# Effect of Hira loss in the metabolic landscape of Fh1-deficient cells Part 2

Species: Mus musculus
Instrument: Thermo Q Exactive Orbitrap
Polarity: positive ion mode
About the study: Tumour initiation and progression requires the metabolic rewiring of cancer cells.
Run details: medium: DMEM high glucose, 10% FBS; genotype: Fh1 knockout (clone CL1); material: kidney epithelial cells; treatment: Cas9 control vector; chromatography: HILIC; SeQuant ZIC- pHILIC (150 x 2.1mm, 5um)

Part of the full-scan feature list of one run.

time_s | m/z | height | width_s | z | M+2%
102 | 220.118 | 7.4e7 | 11 | 1 | 1
102 | 146.027 | 3.6e7 | 11 | 1 | 4
102 | 242.100 | 6.8e6 | 11 | 1 | -
102 | 232.154 | 4.7e6 | 11 | 1 | -
102 | 134.081 | 2.9e6 | 5 | 1 | -
102 | 100.022 | 1.6e6 | 11 | - | -
102 | 202.107 | 1.4e6 | 11 | - | -
103 | 355.063 | 1.7e6 | 11 | 1 | -
104 | 298.097 | 8.1e6 | 10 | 1 | 4
104 | 114.091 | 3.3e6 | 23 | 1 | -
106 | 194.085 | 7.1e6 | 27 | 1 | 5
106 | 198.087 | 4.7e6 | 11 | 1 | -
107 | 212.095 | 1.0e8 | 30 | 1 | 1
109 | 123.055 | 1.9e6 | 4 | - | -
111 | 234.077 | 6.0e6 | 39 | 1 | 5
111 | 214.091 | 4.6e6 | 30 | 1 | -
112 | 146.165 | 2.8e6 | 24 | 1 | -
113 | 445.165 | 1.6e6 | 28 | 1 | -
120 | 176.074 | 4.7e6 | 8 | - | -
121 | 185.128 | 1.5e6 | 47 | - | -
122 | 104.071 | 3.4e6 | 8 | - | -
130 | 123.055 | 1.2e7 | 31 | - | -
136 | 170.081 | 7.7e6 | 21 | - | -
155 | 124.087 | 2.2e7 | 8 | - | -
155 | 144.982 | 1.5e6 | 14 | - | -
157 | 123.055 | 7.8e7 | 5 | 1 | -
157 | 298.097 | 5.2e7 | 4 | 1 | 4
157 | 176.074 | 1.8e7 | 5 | 1 | 4
157 | 239.139 | 1.3e7 | 6 | 1 | -
157 | 229.155 | 5.0e6 | 4 | 1 | -
157 | 134.081 | 4.7e6 | 5 | 1 | -
157 | 163.061 | 4.5e6 | 4 | - | -
157 | 145.032 | 3.9e6 | 4 | - | -
157 | 228.123 | 3.8e6 | 4 | - | -
157 | 203.139 | 3.1e6 | 4 | - | -
157 | 233.149 | 3.0e6 | 4 | - | -
157 | 164.054 | 2.9e6 | 4 | - | -
157 | 202.180 | 2.4e6 | 5 | - | -
157 | 136.062 | 2.2e6 | 5 | - | -
157 | 203.048 | 2.1e6 | 4 | - | -
157 | 219.080 | 1.6e6 | 4 | - | -
157 | 217.155 | 1.5e6 | 4 | - | -
159 | 146.027 | 9.4e7 | 5 | 1 | 4
159 | 185.097 | 1.8e7 | 5 | - | -
159 | 110.065 | 1.3e7 | 5 | 1 | -
159 | 406.202 | 1.2e7 | 10 | 1 | 4
159 | 148.043 | 1.2e7 | 5 | - | -
159 | 118.086 | 1.1e7 | 5 | 1 | -
159 | 355.063 | 9.5e6 | 4 | 1 | -
159 | 326.378 | 6.9e6 | 5 | 1 | -
159 | 189.123 | 6.6e6 | 5 | - | -
159 | 144.066 | 5.1e6 | 5 | - | -
159 | 100.022 | 4.4e6 | 5 | - | -
159 | 160.043 | 2.9e6 | 4 | - | -
159 | 332.331 | 2.6e6 | 6 | 1 | -
159 | 219.134 | 1.9e6 | 6 | - | -
159 | 246.170 | 1.4e6 | 5 | - | -
160 | 271.074 | 2.8e6 | 6 | 1 | -
160 | 168.066 | 1.8e6 | 6 | - | -
161 | 170.081 | 3.1e8 | 6 | 1 | -
161 | 152.071 | 2.4e7 | 6 | 1 | -
161 | 134.060 | 4.0e6 | 6 | - | -
162 | 150.112 | 1.5e6 | 10 | 1 | -
164 | 304.300 | 2.0e6 | 23 | - | -
165 | 166.086 | 2.0e6 | 9 | - | -
169 | 232.154 | 9.9e6 | 9 | 1 | 1
178 | 120.081 | 1.9e6 | 14 | - | -
179 | 171.113 | 6.4e6 | 32 | - | -
181 | 220.118 | 1.5e8 | 13 | 1 | 1
181 | 242.100 | 1.6e7 | 11 | 1 | 1
181 | 202.107 | 2.7e6 | 11 | 1 | -
181 | 461.210 | 1.9e6 | 10 | 1 | 5
183 | 134.027 | 8.9e6 | 10 | 1 | -
183 | 104.071 | 3.9e6 | 62 | - | -
185 | 268.104 | 1.5e6 | 13 | 1 | -
193 | 136.062 | 1.1e7 | 5 | - | -
194 | 198.087 | 1.1e7 | 13 | 1 | 1
194 | 173.128 | 1.4e6 | 19 | 1 | -
195 | 166.086 | 9.3e6 | 22 | - | -
195 | 171.113 | 6.0e6 | 20 | - | -
197 | 136.062 | 1.5e7 | 6 | 1 | -
199 | 210.134 | 2.6e6 | 13 | 1 | -
207 | 114.066 | 1.1e8 | 12 | 1 | -
207 | 227.125 | 6.8e6 | 9 | 1 | -
208 | 325.154 | 2.9e6 | 14 | 1 | 5
212 | 103.054 | 1.9e6 | 5 | - | -
214 | 167.089 | 1.8e7 | 5 | - | -
214 | 141.066 | 1.5e6 | 15 | 1 | -
214 | 118.065 | 1.4e6 | 5 | - | -
215 | 149.060 | 2.7e6 | 5 | - | -
217 | 171.113 | 1.2e7 | 28 | - | -
217 | 83.060 | 3.9e6 | 12 | 1 | -
217 | 131.049 | 3.2e6 | 5 | - | -
217 | 79.021 | 1.3e6 | 21 | - | -
218 | 166.109 | 1.6e6 | 11 | - | -
218 | 120.076 | 1.6e6 | 11 | - | -
218 | 166.096 | 1.5e6 | 14 | - | -
219 | 131.049 | 3.7e6 | 9 | 1 | -
219 | 149.060 | 3.5e6 | 9 | 1 | -
219 | 144.081 | 3.1e6 | 8 | - | -
219 | 107.049 | 2.3e6 | 13 | 1 | -
220 | 166.086 | 5.1e8 | 13 | 1 | -
220 | 120.081 | 2.0e8 | 13 | 1 | -
220 | 103.054 | 1.6e7 | 13 | 1 | -
220 | 234.077 | 1.0e7 | 24 | 1 | 6
220 | 190.086 | 3.2e6 | 13 | 1 | -
220 | 167.083 | 2.1e6 | 11 | 1 | 10
222 | 207.113 | 4.5e6 | 14 | - | -
222 | 118.065 | 3.9e6 | 5 | 1 | 19
223 | 166.092 | 2.4e6 | 13 | - | -
223 | 404.218 | 1.7e6 | 19 | - | -
229 | 121.084 | 3.8e6 | 10 | - | -
232 | 104.071 | 4.0e6 | 27 | - | -
236 | 130.050 | 2.2e6 | 14 | - | -
237 | 86.096 | 3.4e6 | 9 | - | -
241 | 118.086 | 2.3e6 | 8 | - | -
242 | 130.050 | 3.1e6 | 5 | - | -
244 | 86.096 | 1.8e7 | 6 | - | -
244 | 120.081 | 2.4e6 | 13 | - | -
246 | 132.096 | 1.3e6 | 12 | - | -
251 | 171.113 | 1.0e7 | 18 | - | -
252 | 83.060 | 3.1e6 | 23 | - | -
253 | 132.102 | 3.9e8 | 18 | 1 | -
253 | 86.096 | 5.2e7 | 13 | 1 | -
253 | 173.128 | 5.6e6 | 14 | 1 | 1
253 | 104.071 | 3.0e6 | 9 | - | -
256 | 132.106 | 2.2e6 | 24 | - | -
256 | 133.099 | 1.3e6 | 13 | 1 | -
257 | 130.050 | 4.0e6 | 15 | - | -
257 | 241.079 | 3.2e6 | 19 | 1 | -
258 | 219.097 | 5.9e6 | 24 | 1 | -
259 | 204.123 | 3.8e7 | 20 | 1 | -
259 | 86.096 | 3.4e7 | 5 | - | -
259 | 187.108 | 1.4e6 | 26 | 1 | -
262 | 130.050 | 6.7e6 | 5 | - | -
265 | 162.076 | 9.3e6 | 16 | 1 | -
266 | 104.071 | 3.1e6 | 10 | - | -
270 | 370.233 | 2.0e6 | 54 | - | -
270 | 150.058 | 1.8e6 | 5 | - | -
275 | 118.086 | 9.5e7 | 20 | 1 | -
278 | 86.096 | 4.6e7 | 11 | 1 | -
278 | 132.097 | 2.4e6 | 14 | - | -
278 | 132.119 | 1.4e6 | 9 | 1 | -
281 | 132.084 | 1.6e6 | 8 | - | -
282 | 119.090 | 3.6e6 | 8 | - | -
283 | 152.054 | 2.2e6 | 5 | - | -
285 | 86.096 | 3.2e7 | 8 | - | -
285 | 83.060 | 2.9e6 | 8 | - | -
286 | 150.058 | 8.9e7 | 6 | - | -
287 | 104.071 | 2.9e6 | 16 | - | -
287 | 189.087 | 1.6e6 | 30 | 1 | -
288 | 171.113 | 1.0e7 | 16 | - | -
290 | 102.055 | 1.9e6 | 4 | - | -
295 | 151.058 | 1.4e6 | 19 | - | -
296 | 133.032 | 5.8e7 | 19 | 1 | 5
296 | 151.062 | 1.1e7 | 19 | 1 | 5
296 | 445.165 | 3.3e6 | 63 | 1 | 7
296 | 134.035 | 3.0e6 | 19 | 1 | 7
297 | 150.058 | 1.9e8 | 18 | 1 | 5
297 | 104.053 | 1.2e7 | 18 | 1 | 5
297 | 102.055 | 2.7e6 | 13 | 1 | 6
297 | 148.043 | 1.5e6 | 13 | - | -
300 | 150.052 | 1.3e6 | 19 | - | -
300 | 150.053 | 1.3e6 | 16 | - | -
301 | 104.071 | 3.5e6 | 14 | - | -
301 | 250.051 | 1.5e6 | 67 | 1 | 8
310 | 104.053 | 2.7e6 | 5 | - | -
316 | 205.097 | 5.1e7 | 19 | 1 | 1
316 | 188.071 | 3.6e7 | 19 | 1 | 1
319 | 416.185 | 2.5e6 | 20 | 1 | 6
337 | 171.113 | 7.6e6 | 5 | - | -
337 | 104.071 | 5.4e6 | 13 | 1 | -
345 | 171.113 | 7.9e6 | 6 | - | -
346 | 170.092 | 2.1e6 | 9 | - | -
348 | 72.081 | 4.5e6 | 6 | - | -
349 | 194.084 | 6.0e6 | 263 | 1 | -
351 | 170.092 | 4.2e6 | 5 | - | -
353 | 171.113 | 1.0e7 | 9 | - | -
354 | 118.086 | 8.7e7 | 9 | - | -
354 | 126.136 | 1.5e7 | 6 | - | -
355 | 80.131 | 3.1e6 | 6 | - | -
355 | 356.218 | 2.1e6 | 34 | - | -
360 | 118.086 | 1.3e8 | 18 | 1 | -
360 | 119.090 | 7.5e6 | 23 | 1 | -
360 | 83.060 | 3.2e6 | 13 | 1 | -
360 | 159.113 | 1.7e6 | 24 | 1 | -
362 | 72.081 | 1.5e7 | 13 | 1 | -
362 | 171.113 | 1.1e7 | 28 | - | -
365 | 80.131 | 5.5e6 | 10 | 1 | -
365 | 124.087 | 1.5e6 | 19 | - | -
367 | 72.081 | 1.3e7 | 8 | - | -
367 | 116.071 | 1.9e6 | 6 | - | -
370 | 126.136 | 3.5e7 | 23 | 1 | -
370 | 80.131 | 5.5e6 | 11 | - | -
372 | 170.092 | 2.0e7 | 25 | 1 | -
372 | 124.087 | 1.7e6 | 6 | - | -
373 | 104.071 | 3.3e6 | 29 | - | -
380 | 117.074 | 4.9e6 | 9 | - | -
380 | 173.092 | 1.3e6 | 53 | - | -
385 | 70.065 | 1.8e6 | 8 | - | -
